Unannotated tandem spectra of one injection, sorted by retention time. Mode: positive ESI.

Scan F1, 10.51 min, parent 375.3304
m/z = 95.8538; i = 8.6
m/z = 95.8627; i = 13.8
m/z = 95.8699; i = 15.4
m/z = 95.9254; i = 9.3
m/z = 95.9371; i = 10.0
m/z = 120.0192; i = 11.1
m/z = 133.8915; i = 11.7
m/z = 133.9023; i = 10.0
m/z = 133.9137; i = 14.1
m/z = 199.0484; i = 9.1
m/z = 199.8466; i = 17.1
m/z = 199.9648; i = 12.4
m/z = 199.9885; i = 13.1
m/z = 200.0107; i = 10.0
m/z = 200.0508; i = 14.5
m/z = 200.1358; i = 12.2
m/z = 211.2056; i = 18.8
m/z = 270.0403; i = 12.9
m/z = 313.2374; i = 100.0
m/z = 340.7756; i = 43.0
m/z = 342.7963; i = 10.0
m/z = 352.7065; i = 19.9

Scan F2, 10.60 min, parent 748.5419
m/z = 199.0536; i = 5.8
m/z = 199.8484; i = 11.0
m/z = 199.8843; i = 6.1
m/z = 199.9033; i = 10.4
m/z = 199.9858; i = 14.8
m/z = 200.0485; i = 10.0
m/z = 200.0934; i = 6.8
m/z = 200.1149; i = 6.3
m/z = 200.1211; i = 5.7
m/z = 200.1761; i = 7.4
m/z = 270.0230; i = 11.2
m/z = 340.7485; i = 31.7
m/z = 342.7908; i = 11.3
m/z = 348.8975; i = 6.8
m/z = 352.6818; i = 14.6
m/z = 409.0265; i = 7.5
m/z = 474.8835; i = 9.9
m/z = 480.0424; i = 9.9
m/z = 571.2845; i = 22.3
m/z = 591.3569; i = 9.5
m/z = 671.8716; i = 22.8
m/z = 731.5155; i = 100.0

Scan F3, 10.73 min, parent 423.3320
m/z = 133.0861; i = 18.8
m/z = 133.8720; i = 5.5
m/z = 133.9298; i = 5.3
m/z = 177.1123; i = 33.2
m/z = 185.1902; i = 6.2
m/z = 195.1226; i = 5.6
m/z = 199.8495; i = 6.8
m/z = 199.9125; i = 7.0
m/z = 199.9495; i = 6.4
m/z = 199.9807; i = 5.3
m/z = 200.0784; i = 5.9
m/z = 200.1620; i = 5.8
m/z = 221.1376; i = 6.7
m/z = 229.2167; i = 50.9
m/z = 270.0427; i = 7.9
m/z = 273.2429; i = 26.3
m/z = 283.1755; i = 100.0
m/z = 335.2791; i = 13.4
m/z = 340.7839; i = 21.1
m/z = 352.7101; i = 7.3
m/z = 379.3052; i = 14.5
m/z = 409.0585; i = 5.7

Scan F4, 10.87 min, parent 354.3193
m/z = 95.8757; i = 2.2
m/z = 133.8231; i = 2.4
m/z = 142.8516; i = 2.0
m/z = 199.8452; i = 3.2
m/z = 199.8815; i = 3.1
m/z = 199.9479; i = 2.2
m/z = 270.0761; i = 2.6
m/z = 295.2819; i = 12.4
m/z = 313.2924; i = 50.0
m/z = 331.3031; i = 100.0
m/z = 340.7736; i = 7.5
m/z = 342.7914; i = 2.5
m/z = 352.7535; i = 3.0

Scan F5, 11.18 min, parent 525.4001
m/z = 133.0858; i = 6.4
m/z = 133.8481; i = 5.7
m/z = 177.1122; i = 21.5
m/z = 199.0489; i = 5.4
m/z = 199.8488; i = 6.9
m/z = 200.0812; i = 5.8
m/z = 221.1383; i = 18.4
m/z = 243.2321; i = 46.4
m/z = 265.1651; i = 16.8
m/z = 270.0403; i = 6.0
m/z = 283.1747; i = 10.9
m/z = 287.2587; i = 39.7
m/z = 309.1897; i = 12.4
m/z = 327.2009; i = 14.4
m/z = 340.7957; i = 17.2
m/z = 342.8021; i = 6.7
m/z = 352.7066; i = 6.8
m/z = 353.2146; i = 6.5
m/z = 371.2279; i = 100.0
m/z = 393.3216; i = 7.8
m/z = 437.3476; i = 31.7
m/z = 481.3737; i = 32.9

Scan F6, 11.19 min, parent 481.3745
m/z = 133.0860; i = 5.5
m/z = 155.1794; i = 3.8
m/z = 177.1123; i = 22.1
m/z = 199.2058; i = 6.6
m/z = 221.1386; i = 17.8
m/z = 239.1491; i = 8.5
m/z = 243.2322; i = 42.5
m/z = 265.1649; i = 8.6
m/z = 283.1755; i = 9.8
m/z = 287.2586; i = 59.1
m/z = 309.1912; i = 7.6
m/z = 327.2019; i = 100.0
m/z = 340.8173; i = 3.2
m/z = 349.2952; i = 4.5
m/z = 393.3213; i = 25.5
m/z = 437.3479; i = 20.8

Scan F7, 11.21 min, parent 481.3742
m/z = 120.0282; i = 9.6
m/z = 133.8553; i = 12.3
m/z = 133.8999; i = 8.9
m/z = 133.9098; i = 8.8
m/z = 133.9580; i = 8.8
m/z = 177.1120; i = 20.4
m/z = 199.0475; i = 9.3
m/z = 199.8511; i = 13.4
m/z = 199.9049; i = 10.4
m/z = 199.9896; i = 11.0
m/z = 200.0640; i = 9.7
m/z = 221.1394; i = 15.5
m/z = 243.2321; i = 47.3
m/z = 265.1663; i = 9.0
m/z = 270.0626; i = 14.0
m/z = 287.2584; i = 59.3
m/z = 327.2018; i = 100.0
m/z = 340.7969; i = 36.4
m/z = 342.8076; i = 14.4
m/z = 352.7349; i = 13.1
m/z = 393.3228; i = 26.6
m/z = 437.3507; i = 20.2

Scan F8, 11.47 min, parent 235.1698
m/z = 56.0434; i = 13.1
m/z = 56.0539; i = 23.0
m/z = 56.0591; i = 16.9
m/z = 56.0641; i = 13.8
m/z = 56.0659; i = 11.6
m/z = 56.0683; i = 23.9
m/z = 56.0704; i = 13.7
m/z = 56.0742; i = 11.3
m/z = 56.0805; i = 22.5
m/z = 56.0832; i = 13.8
m/z = 72.0002; i = 12.1
m/z = 72.0126; i = 13.1
m/z = 72.0331; i = 14.4
m/z = 72.0429; i = 11.1
m/z = 72.0668; i = 11.3
m/z = 72.0721; i = 15.0
m/z = 95.9459; i = 11.0
m/z = 179.0704; i = 24.2
m/z = 179.1069; i = 100.0
m/z = 199.8503; i = 12.8
m/z = 200.1398; i = 15.3
m/z = 217.1954; i = 10.5

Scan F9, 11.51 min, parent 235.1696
m/z = 56.0432; i = 15.3
m/z = 56.0525; i = 19.4
m/z = 56.0549; i = 23.3
m/z = 56.0594; i = 23.0
m/z = 56.0641; i = 15.8
m/z = 56.0691; i = 19.9
m/z = 56.0722; i = 19.1
m/z = 56.0759; i = 17.0
m/z = 56.0785; i = 21.1
m/z = 56.0827; i = 18.5
m/z = 56.0857; i = 16.8
m/z = 56.0873; i = 14.3
m/z = 71.9932; i = 11.2
m/z = 71.9974; i = 13.8
m/z = 72.0035; i = 14.0
m/z = 72.0211; i = 15.0
m/z = 72.0341; i = 13.5
m/z = 72.0538; i = 18.0
m/z = 179.0701; i = 17.7
m/z = 179.1069; i = 100.0
m/z = 199.8494; i = 14.1
m/z = 217.1215; i = 11.5

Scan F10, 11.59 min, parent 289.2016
m/z = 72.0015; i = 2.1
m/z = 72.0132; i = 2.0
m/z = 72.0152; i = 2.1
m/z = 72.0186; i = 2.2
m/z = 72.0227; i = 2.3
m/z = 72.0428; i = 2.0
m/z = 121.0135; i = 10.7
m/z = 137.0084; i = 17.3
m/z = 153.0035; i = 13.0
m/z = 199.8503; i = 2.0
m/z = 205.1076; i = 52.9
m/z = 221.1025; i = 100.0
m/z = 223.1182; i = 7.1
m/z = 239.1132; i = 35.9
m/z = 270.0346; i = 2.1
m/z = 289.2014; i = 9.1

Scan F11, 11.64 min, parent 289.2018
m/z = 71.9952; i = 2.4
m/z = 72.0043; i = 3.1
m/z = 72.0355; i = 2.3
m/z = 72.0398; i = 2.8
m/z = 121.0135; i = 9.4
m/z = 137.0085; i = 17.8
m/z = 153.0035; i = 12.8
m/z = 199.8495; i = 2.1
m/z = 205.1076; i = 48.9
m/z = 221.1026; i = 100.0
m/z = 223.1187; i = 7.8
m/z = 239.1133; i = 33.5
m/z = 289.2019; i = 10.0

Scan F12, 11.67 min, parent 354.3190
m/z = 95.8571; i = 2.2
m/z = 95.8658; i = 2.1
m/z = 95.9229; i = 2.0
m/z = 120.0264; i = 2.1
m/z = 199.8501; i = 3.1
m/z = 200.1448; i = 2.2
m/z = 270.0580; i = 3.5
m/z = 295.2815; i = 11.0
m/z = 313.2925; i = 47.8
m/z = 331.3029; i = 100.0
m/z = 340.7955; i = 8.0
m/z = 342.7916; i = 2.1
m/z = 352.7318; i = 3.4

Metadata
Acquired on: LTQ Orbitrap
Run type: blank
Method: positive ionization, DDA, LTQ Orbitrap
Study: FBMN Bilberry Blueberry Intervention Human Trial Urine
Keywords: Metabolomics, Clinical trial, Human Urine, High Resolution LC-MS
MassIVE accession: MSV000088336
